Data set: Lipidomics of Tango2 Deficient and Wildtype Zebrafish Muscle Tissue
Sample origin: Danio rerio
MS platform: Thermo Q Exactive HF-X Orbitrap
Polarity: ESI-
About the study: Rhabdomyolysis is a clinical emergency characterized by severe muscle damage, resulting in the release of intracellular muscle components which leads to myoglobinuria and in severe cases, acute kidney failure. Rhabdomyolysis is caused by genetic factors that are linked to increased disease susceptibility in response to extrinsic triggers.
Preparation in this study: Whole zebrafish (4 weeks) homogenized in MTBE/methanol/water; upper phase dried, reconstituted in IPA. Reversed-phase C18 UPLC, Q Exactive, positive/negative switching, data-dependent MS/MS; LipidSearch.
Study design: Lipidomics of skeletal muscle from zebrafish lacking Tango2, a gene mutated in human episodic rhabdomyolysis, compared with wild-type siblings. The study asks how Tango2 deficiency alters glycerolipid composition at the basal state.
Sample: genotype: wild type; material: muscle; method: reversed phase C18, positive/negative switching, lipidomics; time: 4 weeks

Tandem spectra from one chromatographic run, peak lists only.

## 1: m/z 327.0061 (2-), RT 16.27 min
60.9450   4 | 64.1951   2 | 83.6923   2 | 84.4925   2 | 90.4494   2 | 240.9898   2 | 242.9869   2 | 247.0012   3
278.9844   3 | 286.9912   10 | 301.7071   3 | 307.0017   25 | 327.0059   100

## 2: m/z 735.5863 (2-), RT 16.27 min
87.7939   50 | 95.7371   49 | 97.4663   52 | 133.4617   49 | 134.6529   60 | 138.3066   51 | 171.6196   49 | 239.8184   50
253.9677   56 | 258.6470   54 | 301.1418   52 | 702.0469   100

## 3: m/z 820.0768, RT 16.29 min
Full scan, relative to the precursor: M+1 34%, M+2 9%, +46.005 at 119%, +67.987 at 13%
60.9422   27 | 67.0460   12 | 151.8414   12 | 281.2494   12 | 470.0704   12 | 679.1120   14 | 702.1012   12 | 702.2448   17
820.0701   100

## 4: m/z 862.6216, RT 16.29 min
67.8807   47 | 114.9916   50 | 208.9346   51 | 213.0141   100 | 315.9769   51 | 388.8134   55 | 510.1544   49 | 650.7719   52
826.8956   66

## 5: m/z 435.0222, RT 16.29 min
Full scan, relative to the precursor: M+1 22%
70.0806   1 | 327.0076   3 | 347.0118   2 | 374.9857   1 | 395.0038   1 | 415.0148   2 | 435.0235   100

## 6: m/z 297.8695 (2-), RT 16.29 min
134.8939   4 | 217.3822   5 | 217.4090   4 | 219.8454   48 | 228.9036   4 | 242.9193   4 | 246.8690   20 | 260.8847   29
261.8929   100 | 297.8706   3

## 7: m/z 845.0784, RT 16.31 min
324.0815   43 | 456.8280   34 | 845.0760   100

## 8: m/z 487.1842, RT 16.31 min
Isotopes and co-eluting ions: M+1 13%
72.8997   5 | 73.0397   68 | 85.0398   12 | 121.0885   5 | 168.7898   6 | 173.0582   12 | 259.1070   100 | 426.9859   6
487.1811   71

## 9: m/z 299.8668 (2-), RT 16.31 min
60.6275   4 | 68.9946   5 | 112.9847   24 | 187.9423   5 | 218.0136   11 | 219.8453   19 | 221.8422   44 | 228.9020   6
242.9182   4 | 246.8693   11 | 248.8666   24 | 260.8855   13 | 261.8632   4 | 261.8929   46 | 262.8817   28 | 263.8899   100
279.9915   4 | 299.8666   4

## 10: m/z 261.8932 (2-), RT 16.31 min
99.9247   15 | 153.8683   15 | 160.8416   90 | 162.8393   7 | 184.8767   8 | 202.8865   6 | 210.8923   10 | 219.8455   100
220.8537   7 | 223.8391   28 | 224.9086   8 | 225.7990   14 | 225.8365   6 | 228.9034   22 | 242.9182   17 | 243.8096   10
246.8695   43 | 261.8930   58

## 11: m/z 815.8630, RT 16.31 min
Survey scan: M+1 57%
60.9407   100 | 64.9764   36 | 152.0072   35 | 212.9529   37 | 270.8062   38 | 358.8131   38 | 701.9456   65

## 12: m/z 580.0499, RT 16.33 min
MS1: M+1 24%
367.0360   9 | 491.0466   1 | 540.0401   1 | 559.0400   2 | 560.0402   2 | 580.0503   100

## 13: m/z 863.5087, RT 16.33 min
66.9936   10 | 170.1899   11 | 213.0148   25 | 215.2394   100 | 215.2659   45 | 370.4413   12 | 373.8896   11 | 426.0859   11
562.8176   11

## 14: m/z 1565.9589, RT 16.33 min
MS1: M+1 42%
151.3120   32 | 165.8334   35 | 221.5196   29 | 301.6442   41 | 710.6705   100 | 1021.1425   33 | 1108.5695   38

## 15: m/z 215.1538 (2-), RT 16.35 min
60.5925   4 | 116.9951   6 | 125.8724   100 | 126.8806   8 | 128.9954   9 | 153.1277   5 | 157.8630   32 | 159.0427   5
166.9922   25 | 170.8711   6 | 170.9457   6 | 171.1022   4 | 175.0009   4 | 182.8604   32 | 194.9874   33 | 195.0069   11
219.0684   6 | 219.0942   11

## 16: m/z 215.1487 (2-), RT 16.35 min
60.5906   4 | 60.9418   6 | 60.9447   5 | 116.9944   4 | 125.8724   100 | 126.8802   6 | 128.9950   12 | 151.4779   5
153.1279   6 | 157.8627   32 | 159.0427   8 | 166.9921   18 | 182.8584   31 | 187.0205   4 | 194.9870   35 | 195.0063   9
197.1176   5 | 219.0691   9

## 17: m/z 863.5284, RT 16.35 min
197.9348   42 | 213.0130   100 | 264.9457   43 | 565.3327   44

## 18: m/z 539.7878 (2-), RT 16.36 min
60.9444   28 | 69.6491   15 | 102.9479   38 | 118.9430   20 | 146.9379   100 | 162.9333   28 | 174.8778   40 | 187.9412   36
190.9280   52 | 218.8679   26 | 231.9317   21 | 235.9267   23 | 236.8793   38 | 280.8693   25 | 301.6562   29 | 352.8580   24
399.1872   15 | 520.0202   19

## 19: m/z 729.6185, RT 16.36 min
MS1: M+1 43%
60.9393   76 | 60.9424   100 | 112.9394   46 | 184.0337   45 | 283.7697   65 | 563.7228   50 | 702.4226   62

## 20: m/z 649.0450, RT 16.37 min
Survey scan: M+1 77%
56.0088   1 | 60.9461   1 | 60.9491   2 | 169.8919   1 | 183.1778   1 | 213.0145   3 | 215.0101   10 | 215.0367   8
347.0124   2 | 367.0197   2 | 387.0272   2 | 434.0233   2 | 435.0232   19 | 492.0323   1 | 580.0522   2 | 598.2552   1
629.0386   3 | 649.0461   100

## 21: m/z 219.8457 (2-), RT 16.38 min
60.7851   1 | 129.8668   2 | 143.8982   1 | 158.8856   1 | 159.8943   2 | 160.8416   19 | 161.8566   1 | 166.8663   1
184.8762   1 | 201.8341   2 | 201.8800   1 | 202.8876   1 | 215.7525   4 | 219.8454   100

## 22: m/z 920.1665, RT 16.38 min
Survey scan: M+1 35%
70.9591   46 | 75.0282   44 | 79.9393   43 | 245.0717   43 | 420.8037   52 | 524.7763   47 | 588.1014   47 | 702.7869   100
920.1625   68

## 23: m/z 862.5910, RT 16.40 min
60.9437   100 | 103.0977   29 | 213.0146   73 | 258.0717   31 | 354.7108   35 | 367.0120   42 | 642.9800   31

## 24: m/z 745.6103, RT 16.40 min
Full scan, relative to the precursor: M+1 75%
60.9433   100 | 60.9467   87 | 220.0144   49 | 253.1624   40 | 429.0849   51 | 486.1135   54 | 701.8666   79

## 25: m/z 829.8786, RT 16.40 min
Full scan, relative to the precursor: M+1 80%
60.9439   36 | 199.0685   20 | 281.2514   24 | 301.7116   25 | 384.9819   17 | 533.8992   19 | 701.9832   23 | 829.8748   100

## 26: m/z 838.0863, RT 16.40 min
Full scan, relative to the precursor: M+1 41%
60.9437   93 | 60.9469   42 | 536.4220   44 | 701.8947   56 | 734.1263   33 | 838.0876   100

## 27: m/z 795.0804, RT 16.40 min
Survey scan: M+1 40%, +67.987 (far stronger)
60.9408   43 | 78.9579   19 | 316.1756   25 | 514.5891   24 | 668.5466   26 | 701.7834   25 | 701.9037   24 | 795.0815   100

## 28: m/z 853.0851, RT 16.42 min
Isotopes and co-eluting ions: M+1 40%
60.9451   20 | 124.0713   10 | 213.0142   24 | 385.3987   11 | 479.9876   12 | 701.5723   15 | 718.3676   11 | 853.0900   100

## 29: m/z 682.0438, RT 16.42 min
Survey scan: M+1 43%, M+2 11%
143.0104   22 | 213.0146   42 | 218.9015   20 | 229.0106   6 | 239.0123   6 | 453.0334   100 | 650.0551   9 | 682.0446   50

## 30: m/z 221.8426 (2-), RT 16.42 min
60.6515   1 | 99.9251   1 | 121.0287   2 | 127.8697   1 | 141.8671   1 | 145.8980   1 | 147.9025   1 | 154.9914   1
161.8930   2 | 162.8386   30 | 162.8918   1 | 176.8372   6 | 176.9051   1 | 177.0337   1 | 186.8735   1 | 203.8319   3
217.4775   5 | 221.8425   100

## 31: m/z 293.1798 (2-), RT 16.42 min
60.5931   2 | 96.9591   52 | 218.9835   5 | 233.0040   2 | 252.9902   4 | 272.9965   4 | 293.1798   100

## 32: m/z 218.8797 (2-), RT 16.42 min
60.5912   13 | 60.5942   19 | 123.8838   12 | 129.8665   12 | 132.9903   31 | 157.8846   12 | 158.8926   34 | 159.8935   15
160.8414   97 | 170.9870   39 | 174.9896   100 | 175.0378   25 | 178.9930   58 | 190.9928   32 | 198.9819   61 | 198.9991   62
201.8348   14 | 230.0438   13

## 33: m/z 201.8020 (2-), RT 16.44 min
159.8933   34 | 164.8356   100 | 166.8327   31 | 201.8019   85

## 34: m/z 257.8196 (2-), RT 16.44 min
219.8456   47 | 221.8424   100

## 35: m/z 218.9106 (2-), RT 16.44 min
60.6204   16 | 128.8702   11 | 129.8668   20 | 132.9897   19 | 142.8973   16 | 157.8847   19 | 158.8929   32 | 159.8932   18
160.8414   88 | 170.9870   35 | 174.9897   100 | 175.0368   11 | 178.9927   39 | 190.9927   20 | 198.9803   43 | 199.0013   44
199.0186   15 | 201.8348   17

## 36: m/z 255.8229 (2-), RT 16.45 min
215.2133   6 | 219.8454   100

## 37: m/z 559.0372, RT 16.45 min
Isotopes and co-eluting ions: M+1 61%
125.0008   1 | 140.0676   1 | 215.2141   22 | 304.7490   2 | 410.9955   2 | 451.0213   2 | 539.0276   3 | 559.0363   100

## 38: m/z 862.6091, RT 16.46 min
60.9443   100 | 80.0349   27 | 116.1443   32 | 121.9798   40 | 213.0153   75 | 283.2211   37 | 301.7104   69 | 522.1359   34
702.1447   72 | 734.0388   39

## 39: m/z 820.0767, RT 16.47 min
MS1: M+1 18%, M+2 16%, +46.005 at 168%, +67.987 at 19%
64.9509   13 | 65.0660   13 | 119.1041   14 | 213.0145   15 | 215.8982   55 | 215.9248   99 | 291.9870   13 | 657.6026   15
820.0778   100

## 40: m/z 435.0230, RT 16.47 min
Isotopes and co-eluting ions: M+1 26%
216.9986   4 | 327.0068   2 | 347.0111   2 | 354.9990   1 | 367.0191   1 | 374.9873   1 | 395.0085   1 | 415.0224   3
435.0232   100

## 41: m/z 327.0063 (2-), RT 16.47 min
74.3266   2 | 86.3183   2 | 159.0660   2 | 183.4836   2 | 200.8509   4 | 202.8509   2 | 219.3552   9 | 240.9903   3
278.9893   5 | 286.9932   11 | 306.9989   25 | 327.0060   100

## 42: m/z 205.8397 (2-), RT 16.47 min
125.8724   100 | 157.8625   29 | 160.8416   30 | 161.8494   31 | 162.8928   4 | 164.8949   5 | 205.8400   4

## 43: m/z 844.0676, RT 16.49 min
65.9523   41 | 171.8474   57 | 301.7124   100 | 742.6265   61 | 844.0645   73

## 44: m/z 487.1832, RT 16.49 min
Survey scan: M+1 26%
64.9455   5 | 73.0397   83 | 85.0394   7 | 154.1342   6 | 173.0581   7 | 187.9416   6 | 256.1118   6 | 259.1071   100
406.9830   8 | 426.9892   8 | 487.1845   55

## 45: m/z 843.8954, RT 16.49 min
61.9877   16 | 217.2523   34 | 217.2772   100 | 243.2507   19 | 301.7017   22 | 337.1819   15 | 489.0906   17 | 843.9062   36

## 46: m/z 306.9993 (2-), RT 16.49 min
52.1202   3 | 60.6587   3 | 60.6617   4 | 74.5409   3 | 96.9589   8 | 162.8388   3 | 216.9897   3 | 217.2455   5
217.2708   12 | 220.9609   2 | 236.9966   3 | 238.9938   2 | 265.1482   4 | 266.9829   13 | 274.3065   2 | 278.9874   3
286.9911   30 | 307.0000   100

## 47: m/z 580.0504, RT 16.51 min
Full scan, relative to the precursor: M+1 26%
67.0762   1 | 141.0610   1 | 347.0317   1 | 367.0354   9 | 491.0508   1 | 511.0423   1 | 540.0424   1 | 559.0380   2
560.0458   2 | 580.0502   100

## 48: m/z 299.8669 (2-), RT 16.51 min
60.8704   3 | 60.8734   4 | 68.9947   9 | 112.9847   21 | 127.8693   3 | 187.9416   6 | 210.8922   3 | 215.2443   29
219.8453   22 | 221.8424   47 | 228.9032   6 | 246.8680   10 | 248.8668   20 | 260.8856   12 | 261.8929   49 | 262.8813   25
263.8899   100 | 299.8666   6

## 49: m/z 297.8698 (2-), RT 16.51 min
125.8719   4 | 134.8937   4 | 217.3957   11 | 219.8454   44 | 228.9030   5 | 242.9184   5 | 246.8690   22 | 260.8848   30
261.8928   100

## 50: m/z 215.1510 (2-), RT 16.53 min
60.5902   4 | 116.9954   5 | 125.8724   100 | 126.8805   7 | 128.9946   6 | 153.1282   6 | 157.8629   32 | 159.0423   6
166.9918   15 | 170.8710   5 | 182.8594   32 | 194.9876   27 | 195.0064   6 | 197.1192   6 | 209.9087   3 | 219.0683   6
219.0945   9 | 228.2214   3

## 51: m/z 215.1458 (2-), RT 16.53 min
51.1155   3 | 87.7976   4 | 125.8725   100 | 126.8801   9 | 128.9948   8 | 153.1282   8 | 157.8624   26 | 159.0422   5
163.7369   4 | 166.9920   23 | 167.0099   5 | 170.8706   4 | 182.8588   34 | 194.9871   31 | 195.0060   8 | 219.0708   8
219.1076   4 | 224.5984   4

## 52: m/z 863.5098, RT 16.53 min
60.9423   100 | 60.9457   79 | 92.1277   44 | 98.0439   45 | 102.0235   38 | 213.0147   95 | 293.0597   42 | 301.7101   92
328.0681   46 | 410.1877   51 | 411.8193   56 | 435.0243   65 | 450.1509   44 | 473.7323   50 | 701.1606   76

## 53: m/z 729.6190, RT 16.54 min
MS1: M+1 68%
153.9014   86 | 179.9372   79 | 247.2424   100 | 396.7429   97

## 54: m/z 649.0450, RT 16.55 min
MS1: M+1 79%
53.9446   1 | 60.9466   2 | 60.9498   2 | 213.0145   4 | 215.0110   10 | 215.0377   8 | 301.7083   2 | 347.0125   3
367.0160   1 | 387.0258   2 | 435.0227   22 | 436.0307   1 | 541.0295   1 | 554.5657   1 | 580.0491   2 | 600.0896   1
629.0410   3 | 649.0457   100

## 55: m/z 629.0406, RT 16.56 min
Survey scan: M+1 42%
60.9450   3 | 172.7966   1 | 214.9694   2 | 215.0012   9 | 215.0368   6 | 215.0655   1 | 233.8950   1 | 255.9280   1
582.8156   1 | 609.0342   3 | 629.0392   100

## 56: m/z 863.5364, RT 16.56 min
60.9431   100 | 103.8491   34 | 213.0134   92 | 296.8225   38 | 702.7863   71

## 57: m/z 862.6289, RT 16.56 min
60.9453   100 | 157.9402   38 | 190.0330   35 | 213.0137   55 | 301.7057   77 | 350.7320   34 | 444.2642   39 | 547.6073   34
622.1719   39 | 703.1383   72

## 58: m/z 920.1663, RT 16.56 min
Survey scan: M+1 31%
70.8849   36 | 79.9228   34 | 100.8570   37 | 316.9121   43 | 352.8371   31 | 703.2650   56 | 920.1570   100

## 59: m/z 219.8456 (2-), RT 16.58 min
60.9451   1 | 125.8726   1 | 129.8668   2 | 143.8983   2 | 158.8854   1 | 159.8935   2 | 160.8416   19 | 160.8923   1
161.8568   1 | 184.8768   1 | 187.8889   1 | 201.8352   2 | 202.8864   2 | 219.8455   100

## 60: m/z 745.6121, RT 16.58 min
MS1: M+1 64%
60.9435   100 | 60.9469   36 | 66.9605   38 | 281.2492   68 | 408.0561   37 | 702.3145   68 | 702.4303   55

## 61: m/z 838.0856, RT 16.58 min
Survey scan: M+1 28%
60.9451   88 | 183.9085   32 | 208.9695   29 | 256.7515   30 | 261.7612   32 | 265.1162   36 | 476.0494   37 | 477.6767   36
479.9041   32 | 505.3861   35 | 838.0866   100

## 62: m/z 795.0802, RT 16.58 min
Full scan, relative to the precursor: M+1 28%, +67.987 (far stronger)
109.9829   12 | 213.0138   15 | 215.9290   46 | 215.9556   100 | 267.3169   15 | 795.0800   56

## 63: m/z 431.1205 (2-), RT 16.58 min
60.7596   9 | 60.7626   5 | 103.8015   5 | 124.2823   5 | 165.7515   5 | 173.0576   42 | 178.8349   5 | 187.0979   9
190.3249   6 | 199.0376   71 | 215.9249   35 | 215.9517   20 | 231.0094   8 | 231.0753   100 | 350.9869   6 | 390.9962   18
411.0044   27 | 431.1219   22

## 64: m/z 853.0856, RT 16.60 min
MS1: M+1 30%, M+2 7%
60.9439   13 | 126.1080   5 | 134.8881   6 | 213.0146   7 | 362.2601   6 | 482.1734   5 | 701.8245   7 | 853.0879   100

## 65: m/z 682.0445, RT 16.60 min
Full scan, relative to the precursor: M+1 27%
55.9516   4 | 127.9832   4 | 143.0112   22 | 203.2390   3 | 206.9654   4 | 213.0153   35 | 229.0087   5 | 268.8099   4
453.0336   100 | 537.5377   4 | 650.0502   9 | 682.0406   48

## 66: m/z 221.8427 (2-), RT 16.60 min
60.7857   2 | 99.9248   1 | 118.8985   1 | 121.0284   2 | 145.8983   1 | 154.9921   1 | 161.8932   2 | 162.8386   24
176.8366   4 | 176.9048   1 | 177.9126   1 | 184.8766   1 | 186.8735   1 | 203.8319   2 | 204.8841   1 | 215.7369   7
219.8439   2 | 221.8425   100

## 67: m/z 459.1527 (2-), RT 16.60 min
60.7826   4 | 60.7855   4 | 71.0582   3 | 215.7172   11 | 215.7434   20 | 245.0909   100 | 245.1189   5 | 358.9953   3
418.9980   4 | 459.1526   28

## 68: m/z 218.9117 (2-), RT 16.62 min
60.5793   13 | 61.9872   11 | 129.8662   13 | 130.8876   11 | 132.9893   23 | 142.8979   19 | 143.8978   13 | 154.9921   14
157.8851   13 | 158.8924   33 | 160.8418   100 | 170.9868   38 | 174.9900   87 | 175.0373   18 | 178.9920   41 | 190.9921   20
198.9830   52 | 198.9985   46

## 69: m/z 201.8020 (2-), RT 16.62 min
159.8933   33 | 164.8357   100 | 166.8328   30 | 201.8019   86 | 219.8453   4

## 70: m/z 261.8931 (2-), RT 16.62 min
99.9245   11 | 153.8684   16 | 160.8417   98 | 162.8389   6 | 202.8877   8 | 210.8925   9 | 218.9930   9 | 219.8456   100
220.8535   9 | 223.8392   32 | 224.9088   9 | 225.7990   14 | 225.8367   7 | 228.9026   21 | 242.9191   21 | 243.8108   10
246.8692   37 | 261.8931   51

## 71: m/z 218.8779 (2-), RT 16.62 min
58.2548   9 | 60.6219   16 | 61.9872   15 | 98.6031   9 | 129.8660   14 | 132.9896   14 | 142.8974   13 | 154.9919   10
157.8839   14 | 158.8927   17 | 160.8415   100 | 170.9874   25 | 174.9896   67 | 175.0381   11 | 178.9928   32 | 190.9930   26
198.9812   51 | 198.9991   44

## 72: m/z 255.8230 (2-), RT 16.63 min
219.8455   100

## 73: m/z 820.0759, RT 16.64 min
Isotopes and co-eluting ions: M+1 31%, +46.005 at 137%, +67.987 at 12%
79.9624   8 | 105.8899   10 | 215.9179   100 | 256.9023   10 | 301.7000   18 | 396.3879   10 | 673.1198   10 | 820.0781   82

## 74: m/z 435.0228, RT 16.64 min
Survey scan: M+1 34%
60.9451   1 | 107.1234   1 | 215.8752   1 | 215.9071   4 | 215.9392   1 | 276.9051   1 | 301.7135   1 | 302.9870   1
306.9981   1 | 327.0051   2 | 347.0137   3 | 374.9912   1 | 395.0054   1 | 415.0139   2 | 435.0233   100
